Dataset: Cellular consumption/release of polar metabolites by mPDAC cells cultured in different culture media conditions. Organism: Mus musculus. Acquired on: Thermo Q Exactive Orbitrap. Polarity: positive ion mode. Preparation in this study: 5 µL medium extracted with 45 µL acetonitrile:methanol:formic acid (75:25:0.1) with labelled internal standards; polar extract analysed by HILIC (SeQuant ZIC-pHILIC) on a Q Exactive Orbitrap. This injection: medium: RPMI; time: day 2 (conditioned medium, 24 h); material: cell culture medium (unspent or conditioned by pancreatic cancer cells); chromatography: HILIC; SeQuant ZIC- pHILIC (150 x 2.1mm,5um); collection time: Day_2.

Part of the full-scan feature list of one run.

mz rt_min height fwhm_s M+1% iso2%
162.562 1.90 4.0e5 22 - -
701.593 1.90 3.9e5 19 - -
287.218 1.90 3.7e5 17 - -
340.675 1.90 3.7e5 8 - -
119.963 1.90 3.4e5 8 - -
205.904 1.90 3.4e5 7 - -
144.158 1.90 3.3e5 21 - -
152.033 1.90 3.3e5 12 - -
751.623 1.90 3.3e5 13 - -
329.140 1.90 3.2e5 8 - -
384.581 1.90 3.1e5 12 - -
97.534 1.90 3.0e5 9 - -
79.115 1.90 2.8e5 6 - -
449.186 1.92 6.0e5 21 - -
906.260 1.92 6.0e5 27 88 -
92.079 1.92 4.9e5 17 - -
294.449 1.92 4.7e5 27 - -
464.303 1.92 4.5e5 9 - -
221.040 1.92 4.2e5 17 - -
188.445 1.92 4.2e5 23 - -
256.782 1.92 4.0e5 21 - -
746.599 1.92 4.0e5 22 - -
91.969 1.92 3.9e5 17 - -
98.838 1.92 3.8e5 13 - -
158.611 1.92 3.8e5 22 - -
74.232 1.92 3.6e5 14 - -
92.482 1.92 3.6e5 24 - -
197.556 1.92 3.5e5 22 - -
437.020 1.92 3.4e5 22 - -
92.304 1.92 3.3e5 8 - -
179.950 1.92 3.2e5 12 - -
89.217 1.92 3.2e5 21 - -
121.901 1.92 3.1e5 12 - -
608.141 1.92 3.1e5 7 - -
150.225 1.92 3.0e5 15 - -
136.106 1.92 3.0e5 11 - -
94.785 1.92 3.0e5 17 - -
227.562 1.92 2.8e5 13 - -
82.647 1.92 2.6e5 8 - -
855.587 1.94 6.2e5 15 - -
925.743 1.94 6.1e5 22 - -
786.700 1.94 5.9e5 14 - -
526.433 1.94 5.8e5 15 - -
760.221 1.94 5.3e5 13 - -
159.586 1.94 5.2e5 21 - -
250.891 1.94 5.1e5 20 - -
168.776 1.94 4.8e5 20 - -
766.643 1.94 4.7e5 14 - -
798.738 1.94 4.6e5 9 - -
814.689 1.94 4.4e5 21 - -
350.419 1.94 4.3e5 15 - -
769.704 1.94 4.3e5 14 - -
668.290 1.94 4.3e5 9 - -
802.663 1.94 4.1e5 27 - -
294.445 1.94 4.1e5 29 - -
408.369 1.94 4.0e5 26 - -
560.417 1.94 4.0e5 17 - -
819.677 1.94 3.7e5 19 - -
107.608 1.94 3.7e5 14 - -
192.272 1.94 3.7e5 26 - -
79.622 1.94 3.6e5 9 - -
146.713 1.94 3.1e5 26 - -
86.032 1.94 2.9e5 10 - -
415.326 1.96 5.8e5 19 - -
427.304 1.96 5.5e5 22 - -
314.278 1.96 5.2e5 9 - -
373.311 1.96 4.6e5 13 - -
784.584 1.96 4.2e5 10 78 -
88.741 1.96 4.1e5 24 - -
787.604 1.96 4.0e5 19 - -
374.298 1.96 3.6e5 15 - -
176.484 1.96 3.4e5 17 - -
165.626 1.96 3.3e5 19 - -
395.815 1.96 3.1e5 17 - -
541.362 1.96 3.0e5 14 - -
104.427 1.96 3.0e5 15 - -
756.664 1.98 5.8e5 27 - -
424.001 1.98 5.5e5 16 - -
502.318 1.98 5.0e5 14 - -
784.723 1.98 4.8e5 21 - -
159.467 1.98 4.6e5 15 - -
175.095 1.98 4.4e5 17 - -
837.619 1.98 4.3e5 14 - -
721.567 1.98 4.2e5 23 - -
455.415 1.98 4.1e5 15 - -
216.327 1.98 4.0e5 20 - -
99.431 1.98 3.6e5 21 - -
551.502 1.98 3.6e5 9 - -
299.259 1.98 3.3e5 15 - -
261.090 1.98 3.2e5 12 - -
106.000 1.98 2.6e5 8 - -
897.720 2.00 6.0e5 22 - -
417.219 2.00 6.0e5 23 - -
335.037 2.00 5.6e5 8 - -
357.301 2.00 5.4e5 24 - -
668.262 2.00 5.0e5 10 92 -
753.793 2.00 5.0e5 16 - -
327.254 2.00 4.8e5 16 - -
735.536 2.00 4.1e5 14 - -
482.208 2.00 3.8e5 13 - -
586.854 2.00 3.7e5 15 - -
486.422 2.00 3.3e5 14 - -
125.920 2.00 3.2e5 24 - -
76.507 2.00 2.9e5 10 - -
424.364 2.02 5.7e5 22 - -
149.024 2.02 5.2e5 21 - -
742.472 2.02 4.0e5 12 - -
345.265 2.02 3.9e5 7 - -
813.684 2.02 3.5e5 20 - -
469.811 2.02 3.1e5 17 - -
798.533 2.04 5.5e5 21 - -
672.560 2.04 4.4e5 17 - -
769.505 2.04 3.7e5 16 - -
250.887 2.04 3.3e5 17 - -
79.622 2.04 3.1e5 13 - -
98.829 2.04 3.0e5 10 - -
115.618 2.04 3.0e5 13 - -
190.050 2.04 2.9e5 22 - -
302.356 2.05 5.8e5 13 - -
424.010 2.05 5.5e5 26 - -
449.350 2.05 4.9e5 21 - -
79.510 2.05 4.4e5 30 - -
711.575 2.05 4.3e5 14 - -
301.951 2.05 3.4e5 22 - -
341.040 2.05 3.1e5 8 - -
404.301 2.05 2.7e5 8 - -
171.760 2.05 2.3e5 18 - -
642.604 2.05 2.0e5 20 - -
275.259 2.07 6.0e5 17 - -
333.301 2.07 4.9e5 12 - -
337.315 2.07 4.7e5 17 - -
373.312 2.07 4.5e5 16 - -
714.541 2.07 3.8e5 20 - -
412.311 2.07 3.6e5 13 - -
730.598 2.07 2.8e5 16 - -
660.161 2.07 2.7e5 14 - -
330.338 2.09 4.6e5 12 - -
420.203 2.09 3.7e5 19 - -
341.050 2.09 3.7e5 8 - -
397.294 2.09 3.6e5 26 - -
363.294 2.09 2.7e5 10 - -
288.254 2.11 5.8e5 15 - -
453.288 2.11 5.6e5 25 - -
686.513 2.11 5.5e5 19 - -
818.581 2.11 4.7e5 29 - -
289.274 2.11 3.8e5 16 - -
356.288 2.11 3.2e5 12 - -
464.271 2.11 2.9e5 8 - -
460.271 2.11 2.3e5 15 - -
364.307 2.11 2.3e5 9 - -
78.340 2.11 2.2e5 16 - -
522.357 2.13 5.4e5 19 47 -
669.548 2.13 4.8e5 21 - -
650.542 2.13 4.8e5 16 - -
138.051 2.13 2.3e5 5 - -
579.533 2.13 2.2e5 15 - -
501.371 2.15 4.8e5 20 - -
388.185 2.15 3.5e5 12 - -
458.236 2.15 3.1e5 13 - -
668.728 2.15 2.2e5 6 - -
497.345 2.17 6.0e5 25 - -
481.320 2.17 3.1e5 22 - -
798.737 2.17 2.7e5 5 - -
209.154 2.17 2.6e5 21 - -
224.293 2.17 2.0e5 5 - -
259.283 2.17 1.6e5 14 - -
790.548 2.19 6.3e5 25 - -
638.104 2.19 4.2e5 13 - -
713.544 2.19 3.1e5 18 - -
520.422 2.19 2.7e5 14 - -
817.584 2.19 2.6e5 16 - -
91.408 2.19 2.4e5 11 - -
517.332 2.19 1.9e5 16 - -
376.176 2.19 1.7e5 8 - -
272.186 2.21 3.0e5 11 - -
82.514 2.21 2.9e5 12 - -
157.170 2.21 2.8e5 43 - -
697.579 2.21 2.2e5 8 - -
494.325 2.21 2.1e5 18 - -
935.644 2.21 2.0e5 15 - -
267.123 2.21 1.7e5 8 - -
229.200 2.21 1.6e5 25 - -
203.148 2.21 1.6e5 11 - -
693.535 2.23 3.7e5 8 - -
327.382 2.23 3.1e5 33 - -
479.320 2.23 2.7e5 18 - -
564.360 2.23 2.5e5 12 - -
548.444 2.23 2.5e5 22 - -
846.683 2.23 1.4e5 16 - -
408.311 2.23 1.4e5 8 - -
441.339 2.25 1.8e5 11 - -
211.765 2.25 1.2e5 11 - -
520.334 2.27 4.5e5 13 - -
457.241 2.27 2.7e5 26 - -
424.002 2.27 1.6e5 13 - -
284.171 2.27 1.5e5 9 - -
371.328 2.29 3.3e5 21 - -
819.583 2.29 2.6e5 19 - -
92.080 2.29 1.8e5 11 - -
301.294 2.29 1.4e5 9 - -
